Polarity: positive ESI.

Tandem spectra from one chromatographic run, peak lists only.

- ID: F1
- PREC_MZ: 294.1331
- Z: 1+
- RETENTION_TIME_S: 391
Ion m/z	norm. int.
94.0651	20
122.0599	100
124.0757	6
136.0755	21
164.0704	19
190.0860	5
192.1017	35
206.1169	8
210.1120	6
230.1173	11
232.1330	10
248.1279	20
259.1327	5
262.1440	4
266.1382	19
277.1428	10
294.1338	18

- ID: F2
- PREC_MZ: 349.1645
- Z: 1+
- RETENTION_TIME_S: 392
Ion m/z	norm. int.
83.0493	17
93.0698	15
95.0493	16
95.0857	16
105.0697	15
107.0855	20
109.0648	16
119.0853	20
133.1011	17
145.1011	17
157.1009	18
159.0802	19
159.1167	16
161.0960	18
171.1167	19
173.0961	20
183.1167	19
187.1116	18
211.1127	18
225.1280	15
229.1218	18
239.1438	16
243.1375	22
257.1161	16
257.1532	32
267.1377	18
271.1325	22
285.1482	50
285.1841	21
289.1431	17
303.1587	47
313.1431	30
313.1791	24
331.1537	58
331.1902	34
349.1633	100

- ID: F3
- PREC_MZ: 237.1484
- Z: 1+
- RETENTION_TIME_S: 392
Ion m/z	norm. int.
81.0700	2
83.0492	3
85.0285	2
93.0699	4
99.0440	3
105.0697	3
107.0854	4
109.0647	5
119.0854	4
121.0647	6
121.1010	4
131.0854	6
133.1010	4
135.0803	6
135.1166	3
137.0595	6
139.0752	3
145.1009	3
149.0959	4
151.0753	4
153.0909	2
159.0806	2
159.1167	25
161.0959	4
163.0391	3
163.0752	10
173.1323	4
177.0910	6
177.1271	9
181.0858	14
191.1066	4
191.1430	3
201.1273	3
219.1022	3
219.1377	12
237.1483	100

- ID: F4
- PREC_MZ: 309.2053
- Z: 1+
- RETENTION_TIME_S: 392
Ion m/z	norm. int.
93.0698	23
95.0854	33
97.0648	30
107.0854	18
109.0648	19
109.1012	19
111.0803	100
113.0959	35
119.0853	22
121.1010	16
133.1009	21
135.1166	18
137.0960	42
139.0752	19
145.1012	16
155.1065	93
157.1012	21
161.0959	15
171.1165	19
173.1326	17
175.1116	18
189.0910	17
189.1274	17
203.1065	21
215.1430	18
217.1225	19
231.1019	19
231.1373	18
245.1165	16
245.1533	28
263.1631	20
273.1837	18
291.1224	17
291.1584	34
291.1949	57
309.2049	61

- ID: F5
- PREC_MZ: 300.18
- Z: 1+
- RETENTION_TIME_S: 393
Ion m/z	norm. int.
85.0285	5
107.0854	8
113.0596	9
113.0959	4
123.0803	5
137.0961	4
153.0908	5
155.1065	15
163.1117	4
181.0858	19
181.1219	9
195.1371	4
205.1222	8
207.1014	10
219.1378	5
223.1328	33
225.1120	22
237.1474	4
247.1325	7
265.1430	42
283.1534	100

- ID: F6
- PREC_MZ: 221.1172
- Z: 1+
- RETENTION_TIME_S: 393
Ion m/z	norm. int.
83.0492	14
85.0284	36
105.0698	4
119.0854	6
133.1011	9
137.0597	5
137.0960	23
147.1166	5
161.0602	4
161.0960	100
163.0752	15
165.0545	52
175.1116	10
179.1062	6
203.1064	53
221.1168	29

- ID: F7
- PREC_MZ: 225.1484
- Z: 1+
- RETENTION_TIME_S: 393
Ion m/z	norm. int.
85.0284	5
107.0854	5
109.1011	5
119.0854	4
121.1010	100
149.0960	8
161.1323	12
179.1428	8
207.1378	34
225.1481	18

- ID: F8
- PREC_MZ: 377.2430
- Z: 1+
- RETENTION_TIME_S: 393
Ion m/z	norm. int.
81.0700	5
93.0698	5
95.0853	5
105.0700	5
107.0855	6
109.0649	4
109.0759	4
121.1012	4
123.0915	4
131.0854	4
133.1010	5
135.0803	4
145.1012	5
147.0914	4
149.0958	4
157.1012	4
159.1168	4
161.0959	4
171.1164	4
175.1239	6
183.1166	4
211.1125	5
225.1271	5
239.1433	4
253.1226	4
267.1373	4
271.1323	5
313.1428	4
313.1793	6
327.2067	11
331.1532	6
341.1737	6
359.1466	7
359.1856	6
359.2324	54
377.2431	100

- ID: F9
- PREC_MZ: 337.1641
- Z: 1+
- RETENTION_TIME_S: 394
Ion m/z	norm. int.
93.0699	31
105.0697	29
107.0854	39
109.0648	36
119.0854	43
121.1008	31
123.0805	32
133.1010	30
135.0805	33
145.1012	38
147.0804	31
157.1011	43
159.1167	35
171.1165	34
173.0959	31
175.1118	35
185.1321	35
187.1118	31
189.0907	33
199.1116	31
203.1059	28
213.1272	35
217.1222	47
227.1425	31
231.1378	47
245.1157	32
245.1532	41
255.1376	40
259.1329	48
261.1219	28
273.1480	77
291.1583	57
301.1427	53
301.1790	35
319.1534	92
337.1630	100

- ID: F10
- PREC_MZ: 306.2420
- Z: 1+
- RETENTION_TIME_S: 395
Ion m/z	norm. int.
79.0542	1
81.0699	7
83.0855	2
84.0443	2
88.0392	1
93.0698	4
95.0854	12
97.1010	1
98.0963	2
100.0392	2
102.0548	7
105.0699	1
107.0854	7
109.1011	12
119.0853	2
121.1010	5
123.1166	6
133.1011	1
135.1166	4
137.1323	1
142.0860	1
147.1167	1
149.1323	3
161.1322	1
163.1479	15
170.1173	8
181.1584	4
182.1175	1
184.1331	1
217.1951	1
246.2213	5
262.2527	2
264.2316	6
288.2309	1
306.2419	100

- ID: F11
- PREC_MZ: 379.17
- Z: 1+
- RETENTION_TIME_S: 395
Ion m/z	norm. int.
81.0699	22
95.0490	25
95.0854	24
105.0698	18
107.0854	27
109.0647	21
109.1012	17
119.0854	22
121.0647	17
135.0802	20
145.1014	21
159.1164	20
161.0959	22
171.1169	20
173.0962	22
185.1319	19
199.1114	18
203.1069	20
213.1273	17
227.1427	20
229.1223	19
241.1224	18
255.1378	29
269.1534	25
273.1476	21
287.1639	17
297.1481	27
301.1430	25
315.1582	47
333.1685	31
343.1537	43
343.1912	19
361.1642	56
361.2022	19
362.1642	19
379.1738	100

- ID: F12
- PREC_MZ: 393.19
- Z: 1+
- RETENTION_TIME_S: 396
Ion m/z	norm. int.
95.0490	19
105.0699	23
107.0853	27
109.0647	21
119.0855	28
121.0646	18
121.1014	22
131.0854	20
133.1013	18
157.1011	19
159.1172	18
161.0962	21
171.1164	19
173.0956	19
175.1119	19
187.1114	19
189.1261	19
199.1114	20
203.1059	18
215.1071	21
241.1216	22
255.1378	21
269.1530	22
283.1683	21
297.1479	20
311.1634	25
315.1582	25
325.2491	18
329.1387	21
329.1744	46
333.1692	19
347.1858	23
357.1694	39
375.1380	25
375.1798	56
393.1892	100

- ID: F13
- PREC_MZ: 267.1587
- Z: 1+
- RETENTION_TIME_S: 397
Ion m/z	norm. int.
93.0698	61
95.0854	34
105.0698	43
107.0854	46
109.0645	41
109.1011	75
111.0440	98
119.0854	59
121.1010	55
133.1009	53
145.1011	47
147.0803	48
147.1166	39
161.0959	57
161.1323	46
163.1116	39
165.0908	42
171.1166	33
173.0958	53
175.0751	52
175.1115	42
189.0910	58
189.1273	82
191.1066	60
193.0860	33
203.1065	34
203.1429	36
207.1012	67
207.1376	63
209.1169	83
221.1169	57
231.1378	48
235.0950	42
249.1119	35
249.1482	100
267.1586	71

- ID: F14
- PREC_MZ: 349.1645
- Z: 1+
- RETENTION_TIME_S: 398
Ion m/z	norm. int.
95.0490	20
105.0697	20
107.0854	29
119.0852	22
123.0804	21
135.0805	19
143.0855	20
145.1011	22
157.1011	24
159.0803	19
159.1167	20
161.0961	20
171.1168	25
173.0961	24
183.1163	21
185.1320	22
187.1114	21
197.1322	19
215.1063	21
225.1269	22
229.1218	23
239.1434	20
243.1378	37
257.1533	31
267.1380	20
271.1328	27
285.1482	50
285.1841	24
289.1431	22
303.1586	44
313.1425	29
313.1791	24
317.0966	27
331.1532	68
331.1901	33
349.1630	100

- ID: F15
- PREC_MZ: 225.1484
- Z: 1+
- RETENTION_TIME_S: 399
Ion m/z	norm. int.
81.0700	9
83.0490	6
85.0284	100
93.0697	8
95.0854	11
97.0647	5
99.0439	10
105.0697	11
107.0854	47
109.0648	9
109.1011	34
119.0854	13
121.1010	61
123.0804	13
123.1166	31
125.0959	41
133.1009	6
137.0960	10
139.1116	28
147.0802	8
147.1166	8
149.0960	28
151.0754	8
155.1065	5
161.0958	5
161.1326	8
165.0909	22
165.1272	10
167.1065	42
179.1066	9
183.1377	23
189.1273	8
193.0856	8
207.1015	7
207.1380	24
225.1480	71

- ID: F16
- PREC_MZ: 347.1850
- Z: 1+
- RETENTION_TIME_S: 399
Ion m/z	norm. int.
81.0700	19
95.0853	17
105.0698	17
107.0857	19
119.0856	20
133.1012	17
135.0801	20
145.1011	23
147.0805	21
157.1013	24
159.0801	18
159.1168	17
161.0959	21
171.1168	20
173.0961	20
183.1167	17
185.1324	19
199.1119	18
201.1270	23
213.1268	19
227.1056	19
227.1416	19
241.1223	21
241.1586	20
255.1111	18
255.1380	21
269.1534	29
283.1326	21
283.1689	37
297.1215	18
301.1430	27
301.1793	34
311.1639	33
329.1382	33
329.1744	66
347.1851	100

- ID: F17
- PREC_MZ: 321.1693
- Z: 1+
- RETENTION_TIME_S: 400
Ion m/z	norm. int.
107.0855	15
109.0649	18
119.0853	20
121.1011	15
123.0806	17
133.1009	17
135.0801	15
145.1011	26
147.0801	14
157.1009	19
159.1168	24
161.0959	16
171.1168	18
173.0961	22
173.1322	16
175.1118	17
177.0912	14
187.1116	21
197.1321	15
201.0901	16
201.1271	19
203.1065	15
215.1073	18
215.1434	19
229.1216	18
243.1363	24
257.1534	36
261.1486	30
275.1281	16
275.1638	35
285.1482	30
289.1532	19
303.1239	20
303.1587	62
303.1968	14
321.1690	100

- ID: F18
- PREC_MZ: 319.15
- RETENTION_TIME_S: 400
Ion m/z	norm. int.
81.0699	22
95.0491	16
105.0699	21
107.0854	17
109.0648	18
119.0856	17
121.1014	16
131.0855	17
135.0802	18
145.1011	22
147.0805	25
157.1010	21
159.0804	17
159.1169	18
161.0961	18
171.1171	27
173.0957	18
177.0905	18
185.0957	17
185.1322	19
187.1114	18
199.1114	18
213.1270	25
227.1426	27
231.1386	17
241.1223	21
245.1527	16
255.1371	29
259.1317	22
273.1482	39
273.1845	17
283.1325	20
287.1008	22
301.1430	43
301.1794	37
319.1532	100

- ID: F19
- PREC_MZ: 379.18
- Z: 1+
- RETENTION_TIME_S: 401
Ion m/z	norm. int.
93.0698	39
95.0855	34
105.0698	35
109.0648	34
119.0855	41
123.0804	36
131.0853	34
133.1008	36
135.0806	40
145.1012	41
149.0962	33
161.0958	37
171.1166	37
173.0959	46
175.1113	34
185.0959	35
185.1325	33
187.1112	34
203.1064	36
213.1269	42
227.1077	38
227.1431	40
241.1227	36
255.1375	55
269.1532	47
273.1483	49
287.1634	43
297.1478	56
301.1429	58
315.1587	91
319.1533	46
333.1692	65
343.1537	66
343.1906	40
361.1641	100
362.1628	34

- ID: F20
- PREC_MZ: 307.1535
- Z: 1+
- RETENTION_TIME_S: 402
Ion m/z	norm. int.
95.0854	20
107.0855	24
109.0647	40
109.1011	25
119.0856	25
121.1010	22
123.0804	20
133.1010	23
135.0804	23
145.1010	33
149.0960	22
151.0753	57
157.1009	21
159.0804	23
159.1167	28
171.1170	22
173.0960	29
173.1323	22
185.1323	21
187.1117	34
187.1478	23
189.1275	27
201.1274	30
207.1375	22
215.1062	24
229.1220	31
231.1376	23
243.1372	36
247.1312	25
261.1481	40
271.1331	21
271.1688	43
275.1277	22
289.1434	55
289.1793	52
307.1528	100

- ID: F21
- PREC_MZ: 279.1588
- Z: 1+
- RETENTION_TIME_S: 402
Ion m/z	norm. int.
83.0492	11
105.0699	12
107.0856	12
109.0648	14
119.0854	15
131.0854	14
135.0803	13
145.1011	19
147.1168	11
149.0234	15
149.0959	14
153.0544	15
159.0804	15
159.1168	17
161.0959	12
173.0959	18
173.1325	15
175.1116	11
177.0910	16
187.1113	19
191.1063	12
201.0903	12
201.1274	16
205.1218	14
215.1068	12
215.1424	14
219.1016	18
219.1376	26
233.1165	17
233.1531	22
237.1481	16
243.1378	16
247.1313	11
261.1121	19
261.1482	38
279.1582	100

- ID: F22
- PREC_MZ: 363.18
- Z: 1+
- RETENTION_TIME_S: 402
Ion m/z	norm. int.
81.0700	15
93.0698	15
95.0491	15
107.0854	16
119.0852	14
131.0854	18
133.1012	16
135.0804	18
145.1009	18
157.1009	20
159.1167	16
161.0961	16
171.1168	21
173.0962	19
183.1165	15
187.1113	18
197.1329	14
199.1113	15
203.1061	15
211.1121	15
213.1273	15
229.1219	15
239.1427	22
243.1376	16
257.1537	20
271.1683	21
281.1532	23
285.1481	34
299.1637	41
303.1589	29
317.1377	16
317.1749	32
327.1587	37
345.1326	14
345.1694	84
363.1794	100

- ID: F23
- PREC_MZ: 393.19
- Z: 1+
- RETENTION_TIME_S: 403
Ion m/z	norm. int.
79.0543	39
81.0699	25
91.0542	39
93.0700	31
95.0855	25
105.0699	36
107.0853	36
109.0648	31
119.0855	39
121.0648	27
121.1014	30
131.0853	42
133.1010	26
135.0804	29
145.1010	30
157.1008	26
173.0955	27
213.1262	23
215.1068	23
227.1069	28
227.1421	23
241.1226	27
255.1377	25
269.1532	27
283.1328	25
283.1687	30
287.1637	24
297.1477	25
311.1636	30
315.1584	25
329.1743	48
347.1460	23
347.1868	23
357.1685	37
375.1814	59
393.1951	100

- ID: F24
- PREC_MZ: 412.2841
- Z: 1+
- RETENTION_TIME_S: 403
Ion m/z	norm. int.
93.0698	2
110.0963	10
137.0960	4
149.0960	2
161.0961	2
163.0750	2
189.0909	4
246.1851	2
248.2006	2
258.1848	38
270.1847	16
271.1669	2
288.1952	4
317.1375	2
331.1529	2
349.1644	3
359.1482	2
359.1855	2
363.1438	2
377.1592	5
377.1976	2
394.2738	10
395.1668	3
412.2847	100

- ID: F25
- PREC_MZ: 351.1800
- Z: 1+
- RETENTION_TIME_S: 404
Ion m/z	norm. int.
95.0490	24
107.0854	35
109.0648	24
119.0855	37
121.1011	40
123.0803	28
131.0853	27
133.1010	29
135.0801	28
145.1011	29
149.0964	27
157.1012	36
159.1167	30
161.0956	25
171.1166	34
173.0955	28
175.1114	25
187.1114	27
203.1063	32
217.1220	30
227.1429	33
231.1017	26
241.1220	29
245.1532	33
255.1383	25
259.1320	26
259.1693	24
269.1531	29
273.1483	36
287.1282	26
287.1637	58
291.1587	27
305.1739	30
315.1584	60
333.1692	80
351.1791	100

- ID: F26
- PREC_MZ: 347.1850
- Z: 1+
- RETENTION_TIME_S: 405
Ion m/z	norm. int.
93.0699	18
105.0698	23
107.0855	23
111.0440	23
119.0853	24
121.1012	19
131.0852	17
133.1009	24
135.0802	17
145.1011	22
157.1012	27
159.0806	17
159.1164	21
163.0752	20
171.1169	22
173.0960	21
183.1162	22
185.1320	17
199.1116	20
201.1276	19
227.1054	22
241.1221	22
241.1584	19
255.1379	20
269.1184	17
269.1532	23
283.1331	19
283.1689	45
287.1637	19
301.1430	25
301.1794	25
311.1636	42
315.1284	17
329.1377	27
329.1746	72
347.1847	100

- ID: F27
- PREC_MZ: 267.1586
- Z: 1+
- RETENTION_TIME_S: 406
Ion m/z	norm. int.
93.0698	39
105.0698	34
107.0854	35
109.0647	38
109.1011	72
111.0439	64
119.0854	49
121.1010	39
133.1010	38
145.1011	39
147.0802	49
151.0751	61
161.0959	47
161.1325	35
165.0908	31
171.1167	30
173.0959	36
175.0752	34
175.1113	37
189.0909	46
189.1272	89
191.1064	41
193.0857	50
203.1062	30
203.1430	30
207.1015	53
207.1376	51
208.1693	35
209.1171	51
217.1219	45
221.1171	38
221.1531	30
231.1376	40
235.1321	42
249.1479	89
267.1585	100

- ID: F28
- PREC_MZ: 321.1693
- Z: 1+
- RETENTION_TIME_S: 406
Ion m/z	norm. int.
107.0854	21
109.0647	18
119.0853	22
121.1009	17
123.0804	22
131.0855	18
133.1010	24
135.0803	19
137.0956	19
145.1013	25
147.0801	17
149.0961	18
157.1009	19
159.0803	17
159.1167	21
161.0958	22
171.1164	19
173.0962	22
173.1322	19
175.1115	17
187.1114	21
197.1319	15
201.0906	15
201.1271	19
203.1065	17
215.1429	22
229.1219	18
229.1581	15
243.1377	34
257.1533	41
261.1482	31
275.1638	33
285.1480	43
303.1221	17
303.1586	71
321.1689	100

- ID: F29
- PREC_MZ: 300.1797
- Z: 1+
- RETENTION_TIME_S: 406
Ion m/z	norm. int.
107.0855	9
111.0802	6
113.0596	11
123.0802	7
125.0959	6
153.0910	5
163.1116	5
165.0908	5
177.1273	5
181.0858	21
181.1218	11
205.1222	9
207.1013	9
219.1378	5
223.1327	37
225.1120	17
247.1327	10
265.1430	53
283.1534	100

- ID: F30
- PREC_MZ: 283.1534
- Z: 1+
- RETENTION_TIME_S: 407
Ion m/z	norm. int.
95.0492	26
95.0855	27
107.0854	78
109.0647	28
109.1011	29
111.0803	39
113.0595	67
119.0854	29
121.1010	28
123.0803	45
125.0961	28
133.1009	31
135.0804	28
145.1012	33
147.0802	34
153.0908	28
159.1167	38
161.0958	32
163.0753	32
163.1113	40
165.0908	33
177.0909	37
177.1270	38
181.0859	100
181.1218	47
191.1059	30
205.0866	30
205.1221	65
207.1013	40
219.1377	42
223.1320	91
225.1113	40
233.1169	28
247.1320	47
265.1424	91
283.1540	35

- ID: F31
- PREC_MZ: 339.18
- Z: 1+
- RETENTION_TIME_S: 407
Ion m/z	norm. int.
81.0700	41
93.0699	45
95.0491	47
95.0856	40
105.0699	44
107.0855	53
109.0647	45
119.0854	53
121.1012	45
131.0854	40
133.1010	49
135.0802	45
145.1009	47
159.1169	50
161.0956	51
171.1168	41
173.0960	48
175.1118	50
177.0909	44
187.1116	43
191.1066	53
215.1067	45
219.1016	49
229.1225	42
233.1165	49
243.1376	58
257.1536	52
261.1117	43
261.1477	43
275.1638	93
285.1484	40
303.1584	86
304.1617	44
321.1689	100
322.1712	53
339.1774	67

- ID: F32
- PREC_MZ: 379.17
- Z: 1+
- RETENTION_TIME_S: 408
Ion m/z	norm. int.
93.0696	19
95.0491	20
95.0854	21
105.0700	19
107.0854	24
109.0646	25
119.0853	20
133.1010	21
135.0803	23
145.1011	21
149.0960	18
159.0802	18
159.1162	19
161.0959	20
171.1170	22
173.0961	20
199.1111	18
227.1071	18
241.1232	19
255.1379	28
269.1530	26
273.1481	18
287.1636	19
297.1485	26
301.1426	32
315.1584	42
315.1951	18
319.1540	23
333.1696	31
343.1532	37
343.1909	20
347.1473	20
361.1636	61
361.2018	19
362.1641	21
379.1731	100

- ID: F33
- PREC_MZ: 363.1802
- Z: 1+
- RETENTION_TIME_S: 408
Ion m/z	norm. int.
93.0698	16
95.0491	16
107.0854	17
109.0648	18
119.0855	25
121.0647	19
123.0802	16
135.0803	20
145.1010	22
147.0803	16
157.1010	23
159.0805	16
159.1167	20
161.0958	19
171.1167	23
173.0965	19
175.1114	17
187.1121	21
197.1328	16
199.1111	17
211.1123	17
211.1479	17
225.1271	16
243.1373	19
257.1533	21
271.1326	17
271.1684	26
281.1533	20
285.1480	26
299.1272	16
299.1637	49
303.1587	21
317.1741	36
327.1585	37
345.1692	64
363.1793	100

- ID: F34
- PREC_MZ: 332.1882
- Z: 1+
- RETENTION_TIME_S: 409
Ion m/z	norm. int.
93.0699	6
102.0912	7
107.0854	5
114.0372	4
127.0574	11
133.1010	4
135.1164	5
141.0731	5
150.1276	4
157.1043	4
167.0888	19
169.1043	41
184.1152	26
186.1310	12
198.1486	19
202.1257	41
230.1205	5
248.1311	100
270.1884	11
296.1673	16
314.1769	4
332.1868	10

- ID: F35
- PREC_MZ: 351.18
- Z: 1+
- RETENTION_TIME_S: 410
Ion m/z	norm. int.
93.0698	26
95.0491	40
95.0854	26
105.0697	28
107.0854	31
109.0646	33
119.0855	34
121.1011	31
133.1011	31
135.0804	26
145.1010	32
147.0803	27
157.1011	30
159.1167	36
161.0960	35
165.0908	38
171.1162	28
173.0958	31
185.1323	30
187.1115	30
199.1111	30
213.1270	32
217.1221	29
231.1014	26
231.1373	27
245.1540	28
255.1378	29
259.1319	27
269.1532	36
273.1482	34
287.1637	56
305.1734	31
315.1580	56
333.1314	31
333.1691	79
351.1793	100

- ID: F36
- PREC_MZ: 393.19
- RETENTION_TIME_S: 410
Ion m/z	norm. int.
79.0544	78
81.0699	60
83.0492	42
91.0542	77
93.0699	82
95.0854	60
105.0699	61
107.0854	60
109.0644	46
109.1012	40
119.0853	64
121.0647	42
123.0803	38
131.0854	100
133.1008	49
135.0804	44
145.1013	50
147.0804	40
151.0751	40
157.1008	54
161.0966	44
171.1163	41
173.0960	42
175.0746	38
177.0910	41
187.1120	37
189.0910	40
227.1061	37
241.1218	39
269.1524	46
311.1631	46
315.1583	49
329.1741	75
347.1850	41
357.1690	81
375.1799	77

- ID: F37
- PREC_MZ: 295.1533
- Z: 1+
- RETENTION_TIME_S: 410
Ion m/z	norm. int.
91.0541	30
93.0697	22
97.0284	26
107.0856	28
111.0439	38
119.0855	40
121.1010	67
123.0803	21
133.1009	34
145.1010	35
147.1169	24
148.1119	28
157.1009	26
161.0959	23
161.1324	28
171.1164	33
173.0959	34
175.0755	22
175.1116	40
189.0911	24
189.1271	51
191.1064	44
199.1120	24
203.1063	25
207.1378	31
213.1268	29
217.1221	48
231.1380	92
235.1326	36
245.1167	23
249.1479	46
259.1327	63
263.1263	30
277.1431	85
277.2024	25
295.1523	100

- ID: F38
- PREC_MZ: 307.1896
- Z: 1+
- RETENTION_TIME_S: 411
Ion m/z	norm. int.
83.0492	25
93.0698	27
95.0855	26
105.0698	29
107.0854	30
109.0647	44
109.1012	42
111.0439	67
119.0855	39
121.1010	31
131.0855	26
133.1012	29
135.0801	31
145.1012	38
147.0802	24
151.0753	63
157.1008	26
159.1167	43
161.0960	29
171.1165	25
173.0961	38
173.1321	29
187.1114	50
189.1275	30
201.1270	37
205.1221	37
229.1222	41
243.1379	44
247.1319	38
261.1486	63
271.1330	26
271.1691	45
275.1323	26
289.1436	60
289.1796	80
307.1898	100

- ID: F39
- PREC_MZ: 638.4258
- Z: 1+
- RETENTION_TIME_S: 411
Ion m/z	norm. int.
122.0963	12
140.1069	100
606.4003	22
620.4150	5
638.4270	67

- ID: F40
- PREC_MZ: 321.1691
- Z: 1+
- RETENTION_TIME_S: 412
Ion m/z	norm. int.
93.0697	19
95.0854	22
105.0698	18
107.0854	17
109.0648	20
119.0854	21
131.0853	17
133.1010	19
135.0802	16
137.0958	17
139.0752	19
145.1010	26
157.1011	17
159.1169	25
161.0959	22
171.1166	20
173.0960	24
173.1324	18
187.1113	25
197.1320	17
201.0907	17
201.1270	21
215.1071	19
215.1427	23
217.1221	16
219.1016	19
229.1218	19
229.1583	21
243.1378	30
245.1162	20
257.1533	44
261.1475	28
275.1638	36
285.1480	35
303.1584	73
321.1687	100
